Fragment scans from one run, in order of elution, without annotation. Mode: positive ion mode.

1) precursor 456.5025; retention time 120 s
226.1163,36  227.1031,130  244.1293,999  245.1347,102

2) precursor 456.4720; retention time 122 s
147.0784,62  185.1641,61  213.1610,34  227.1016,180  244.1290,999  245.1339,112  246.1350,30  344.1949,33

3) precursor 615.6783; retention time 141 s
209.0936,56  222.1233,54  240.1342,196  241.1362,41  247.1103,999  248.1146,135  249.1104,56  351.1664,171  369.1769,197  370.1766,52  376.1533,67  466.2288,45  597.2701,38  598.2778,38

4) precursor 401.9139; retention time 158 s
181.1339,260  200.1408,133  219.1508,113  227.1028,302  233.1285,581  244.1293,999  245.1324,158  261.1234,249  271.2129,157  281.1977,377  282.1826,147  299.2073,779  300.2112,109  396.2592,170

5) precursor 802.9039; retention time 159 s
233.1292,96  244.1296,999  245.1328,126  261.1230,92  281.1970,49  299.2082,132  396.2597,70  407.1924,108  504.2428,412  505.2474,132  531.3285,51  559.3230,270  560.3245,91  603.3091,49

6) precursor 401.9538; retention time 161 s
200.1399,98  227.1026,231  233.1285,188  244.1291,999  247.1418,185  261.1246,145  269.1982,106  271.2134,149  280.1664,101  281.1978,333  282.1813,116  299.2076,532  300.2130,135  396.2608,170

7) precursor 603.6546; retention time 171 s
197.1286,161  198.1315,70  233.1287,65  244.1294,999  245.1305,142  261.1223,119  262.1309,33  360.1920,74  361.1935,40  407.1913,109  408.1938,55  457.2436,45  504.2471,69  505.2470,51

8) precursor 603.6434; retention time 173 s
147.0781,44  197.1292,204  227.1032,50  233.1288,60  244.1297,999  245.1309,119  261.1232,87  360.1883,122  407.1901,157  408.1974,103  457.2411,84  504.2431,67

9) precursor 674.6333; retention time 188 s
233.1288,119  234.1317,22  244.1294,999  245.1331,135  261.1235,107  262.1259,20  268.1656,95  407.1895,51  504.2447,216  505.2464,71

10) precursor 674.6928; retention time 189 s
227.1033,27  233.1288,133  244.1298,999  245.1326,115  261.1230,106  268.1659,67  407.1922,62  504.2440,230  505.2465,61

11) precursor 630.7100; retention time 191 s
222.1228,25  227.1024,38  240.1340,76  244.1292,999  245.1321,113  304.1642,39  337.1863,24  359.2073,29  369.1906,86  387.2011,86  391.1970,100  392.1989,36  484.2545,37  485.2549,22

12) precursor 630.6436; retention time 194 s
222.1242,21  227.1024,39  240.1347,74  244.1298,999  245.1317,126  337.1869,40  359.2071,31  369.1909,85  370.1942,20  387.2018,96  391.1965,120  392.2010,39  456.2582,22  484.2534,44

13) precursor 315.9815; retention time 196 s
183.1250,105  185.0912,43  195.0766,74  200.1510,181  201.1228,38  213.0867,190  214.0897,32  227.1148,110  229.1552,80  244.1425,34  255.1089,140  272.1354,999  273.1379,153  298.1514,52

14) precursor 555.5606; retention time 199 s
197.1266,36  244.1266,50  245.1138,999  246.1170,188  247.1180,30  283.1456,142  284.1479,39  311.1383,30  328.1451,35  408.1757,43

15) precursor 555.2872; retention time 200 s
197.1290,49  201.1216,33  227.0980,62  244.1298,126  245.1133,999  246.1163,201  261.1246,40  283.1443,117  311.1393,33  408.1735,32  455.2584,36

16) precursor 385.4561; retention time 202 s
155.0817,66  169.1324,25  171.1131,22  215.1394,999  216.1425,109  226.1552,38  254.1492,34  255.1335,92  268.1657,24  272.1603,365  273.1636,57

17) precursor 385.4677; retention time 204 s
155.0827,75  171.1120,50  215.1396,999  216.1427,73  226.1536,47  254.1499,57  255.1356,47  272.1602,562  273.1622,123  286.1732,47

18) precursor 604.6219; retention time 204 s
197.1286,284  227.1028,423  233.1290,494  245.1122,153  261.1235,999  326.1709,661  327.1741,165  360.1909,346  361.1950,113  441.2322,337  442.2366,135  461.2392,119  489.2332,759  490.2352,166

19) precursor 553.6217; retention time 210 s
183.1498,61  211.1442,149  227.1024,35  244.1297,999  245.1324,109  246.1337,23  310.2130,46  343.1966,50  440.2496,35

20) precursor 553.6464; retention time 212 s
183.1516,40  211.1438,147  227.1043,44  244.1294,999  245.1082,38  245.1312,117  270.1437,40  310.2126,91  311.2106,35  440.2496,56

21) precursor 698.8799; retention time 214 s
183.1496,95  199.1072,89  211.1450,298  212.1463,86  217.1187,344  268.1649,371  294.1811,110  312.1916,999  313.1944,177  318.1646,526  383.2266,154  482.2964,218  528.3009,624  529.3041,163

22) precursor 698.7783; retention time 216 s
183.1501,103  211.1440,270  217.1189,406  268.1663,235  294.1814,201  312.1917,999  313.1952,170  318.1656,366  319.1689,109  383.2280,83  482.2957,211  483.2979,106  528.3011,580  529.3042,120

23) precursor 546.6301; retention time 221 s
170.2071,52  233.1286,999  234.1318,217  261.1240,721  262.1263,89  268.1659,114  269.1682,43  279.1342,270  280.1385,50  376.1882,168

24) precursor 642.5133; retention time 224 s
198.1242,214  226.1186,705  227.1219,107  314.1726,148  355.1599,535  356.1597,85  357.1747,114  358.1606,86  375.1860,94  455.2108,202  456.2166,76  472.2386,999  473.2436,364  474.2428,92

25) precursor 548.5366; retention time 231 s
183.1502,202  189.1228,63  211.1443,309  212.1483,69  235.1446,198  236.1471,95  263.1407,56  286.1759,999  287.1799,162  288.1812,77  360.1886,52  385.2433,53

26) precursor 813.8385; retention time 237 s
211.1445,233  217.1187,342  286.1390,133  294.1813,168  312.1923,973  313.1942,200  318.1665,558  383.1914,192  496.2769,185  498.2540,107  528.3027,999  529.3049,305  597.3232,728  598.3256,192

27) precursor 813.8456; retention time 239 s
183.1505,145  211.1448,184  217.1181,268  286.1404,125  294.1814,199  312.1918,809  318.1655,508  383.1908,147  496.2771,281  510.2928,140  528.3013,999  529.3049,332  597.3212,582  598.3250,242

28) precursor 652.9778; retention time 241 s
197.1291,51  213.1607,81  244.1308,999  245.1331,100  310.2132,181  311.2159,30  381.2858,26  409.2809,49  440.2506,170  441.2530,36

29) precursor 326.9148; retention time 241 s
147.0771,62  169.1343,166  183.1495,79  185.1653,192  186.1680,39  197.1288,103  211.1442,76  213.1599,232  227.1023,271  228.1049,47  244.1292,999  245.1322,124  282.2188,47  310.2134,71

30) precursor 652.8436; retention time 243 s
169.1343,24  197.1292,46  213.1604,73  244.1300,999  245.1330,96  310.2126,178  311.2150,33  381.2860,28  409.2805,57  440.2499,167  441.2528,39

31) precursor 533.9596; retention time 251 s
169.1345,215  197.1285,227  217.1338,251  226.1544,825  227.1030,999  245.1292,187  254.1514,201  261.1227,336  266.1617,561  326.1702,440  377.1922,501  389.2178,256  395.2032,476  526.2425,388

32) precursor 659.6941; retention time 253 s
217.1340,138  218.1362,26  245.1138,999  246.1170,103  268.1664,130  269.1687,25  316.1654,26  387.2391,63  392.1806,79  415.2326,44  489.2332,200  490.2359,66  560.2686,30

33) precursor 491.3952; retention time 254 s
229.1554,999  230.1583,136  235.1443,179  236.1468,33  263.1389,41

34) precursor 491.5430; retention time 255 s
229.1554,999  230.1586,120  235.1445,181  236.1477,33  263.1400,41

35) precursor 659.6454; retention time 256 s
217.1335,182  218.1363,29  245.1141,999  246.1164,85  268.1656,134  269.1687,21  316.1655,37  387.2383,72  392.1809,81  393.1854,24  415.2330,50  489.2327,197  490.2371,56  560.2700,32

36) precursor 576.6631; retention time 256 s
183.1499,274  211.1442,693  212.1468,120  223.1562,819  224.1590,113  229.1545,157  251.1504,999  252.1543,182  324.2294,60  326.2071,528  327.2095,125  433.2880,70  439.2897,122  461.2866,211

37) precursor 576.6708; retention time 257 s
183.1498,222  211.1446,575  212.1461,51  223.1558,849  224.1586,142  229.1555,177  251.1507,999  252.1539,202  324.2284,57  326.2075,604  327.2098,92  433.2930,66  439.2918,77  461.2859,208

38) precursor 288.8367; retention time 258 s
178.1343,390  179.1374,49  183.1487,63  206.1288,176  223.1559,999  224.1592,105  233.1391,32  234.1236,53  234.1615,35  251.1507,345  252.1546,59

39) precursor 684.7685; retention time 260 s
213.0876,23  215.1396,75  230.1145,999  231.1168,110  243.1350,956  244.1380,111  328.2234,26  329.1819,117  342.2020,28  356.2183,488  357.2209,97  427.2911,74  455.2857,119  456.2877,29

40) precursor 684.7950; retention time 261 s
213.0877,37  215.1401,80  230.1146,999  231.1171,97  243.1348,771  244.1377,84  328.2226,30  329.1817,108  342.2026,29  356.2182,543  357.2207,109  427.2907,66  455.2850,160  456.2885,28

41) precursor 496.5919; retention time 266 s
183.0757,57  183.1499,218  211.1426,52  238.1185,173  263.1367,125  264.1404,67  266.1145,999  267.1185,85  328.2230,52  351.2021,626  352.2051,165  353.2099,58  379.1953,68

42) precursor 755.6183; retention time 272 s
212.1034,606  213.1055,82  229.1546,999  230.1584,126  316.1506,99  325.1866,83  343.1962,97  354.1630,82  397.1341,65  413.2036,92  423.2209,86  440.2496,940  441.2523,198  527.2451,149

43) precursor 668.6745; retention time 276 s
184.1083,96  201.1246,88  212.1042,479  213.1065,89  229.1555,999  230.1586,166  292.1289,54  309.1471,68  326.1706,79  343.1970,138  423.2230,98  440.2137,55  440.2500,769  441.2520,199

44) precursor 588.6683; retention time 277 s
183.1515,169  211.1441,348  229.1547,165  235.1550,214  263.1502,999  264.1519,128  266.1510,57  326.2058,308  327.2096,91  360.2044,101  379.2304,80  445.2912,172  473.2862,234  474.2881,78

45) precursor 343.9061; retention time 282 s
169.1084,183  186.1357,281  197.1036,290  214.1301,999  215.1321,105  217.1343,200  229.1554,400  230.1578,56  249.1349,67  274.1562,107  293.1720,105  294.1569,118  310.1988,131  311.1816,294

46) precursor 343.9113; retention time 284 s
169.1083,145  186.1365,144  197.1040,170  214.1306,999  215.1331,86  217.1350,224  229.1555,325  230.1584,67  256.1476,70  274.1555,111  283.1882,79  293.1717,75  310.1977,114  311.1820,330

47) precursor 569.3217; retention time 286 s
213.0875,78  226.1194,251  227.1225,33  230.1145,999  231.1169,85  243.1353,37  339.2030,189  340.2051,32  371.1918,33  440.2495,36  468.2451,315  469.2470,77  553.3328,36  567.3129,26

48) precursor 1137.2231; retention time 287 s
468.2428,221  566.3663,278  581.3188,241  582.3267,250  680.3924,319  808.4854,352  879.5690,430  907.5605,999  908.5593,491  909.5029,250  909.5762,291

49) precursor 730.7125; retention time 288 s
217.1343,152  226.1548,115  227.1578,35  244.1662,999  245.1295,52  245.1682,109  340.1323,280  341.1350,59  391.2349,67  459.2055,69  487.1965,37  488.2862,169  489.2873,42  728.4097,60

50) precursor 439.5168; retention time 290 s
183.1495,546  184.1523,62  211.1441,999  212.1472,108  229.1551,184  230.1565,22  255.1705,49  324.2268,104  325.2263,21  326.2068,143  327.2094,27

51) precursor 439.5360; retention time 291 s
183.1497,474  184.1507,38  211.1449,999  212.1471,111  229.1552,209  230.1580,52  255.1709,44  296.2322,51  324.2290,186  325.2292,71  326.2058,129  327.2082,34

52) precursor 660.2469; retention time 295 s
169.0968,63  199.1080,53  217.1335,63  227.1025,289  229.1199,57  244.1295,68  245.1283,62  298.1563,65  316.1647,114  326.1698,61  341.1826,102  344.1819,999  345.1844,159  491.2493,161

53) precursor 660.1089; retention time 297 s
199.1072,58  227.1026,311  229.1189,65  244.1296,95  245.1289,122  247.1305,82  298.1535,64  316.1654,128  326.1718,66  341.1818,101  344.1811,999  345.1844,161  413.2159,57  491.2493,158

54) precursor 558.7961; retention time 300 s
171.1494,31  195.1127,28  199.1452,34  263.1394,764  264.1426,106  265.1436,24  360.1916,999  361.1947,208  362.1985,41

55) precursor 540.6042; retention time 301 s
195.1136,135  200.1402,451  215.1397,999  216.1425,137  228.1345,291  230.1142,153  280.2047,134  308.1955,160  316.1875,147  391.2312,122  409.2427,216  426.2674,162  519.2919,134  537.3007,255

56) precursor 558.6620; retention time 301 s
195.1134,25  199.1435,36  263.1391,517  264.1418,113  360.1914,999  361.1940,196  362.1968,21

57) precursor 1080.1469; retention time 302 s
228.1351,108  308.1953,190  409.2430,201  537.2979,100  636.3680,106  638.3496,331  639.3549,84  764.4265,152  837.4759,85  852.4845,999  853.4853,529  854.4852,130  865.4765,365  866.4775,138

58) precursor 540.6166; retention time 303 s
200.1397,836  211.1444,173  215.1395,999  216.1428,165  228.1349,320  230.1130,150  294.1785,152  308.1964,410  309.1968,137  312.1928,167  391.2316,181  409.2428,410  519.2911,146  537.3011,436

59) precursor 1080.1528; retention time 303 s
308.1969,289  325.1866,82  409.2425,173  537.3040,158  538.3085,98  620.3351,100  638.3491,246  639.3557,156  764.4263,109  852.4830,999  853.4832,707  854.4819,156  865.4810,406  866.4800,190

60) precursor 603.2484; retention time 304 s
197.1294,160  201.1064,185  217.1339,379  218.1377,184  226.1551,787  227.1036,999  229.1014,244  245.1281,601  326.1700,411  373.2217,197  376.1682,482  389.2176,409  431.2212,174  441.2332,213

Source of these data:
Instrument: maXis 4G
Study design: Method development for SPL-MS2, a data acquisition approach for LC-MS2 of myxobacterial extracts, compared with standard auto-MS2. Two Sorangium cellulosum strains were grown in several media, and extracts pooled from three biological replicates were measured in technical triplicate, together with medium blanks.
Run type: blank
Study: Sorangium cellulosum So ce38 and So ceGT47, various media, auto-MS2 and SPL-MS2
MassIVE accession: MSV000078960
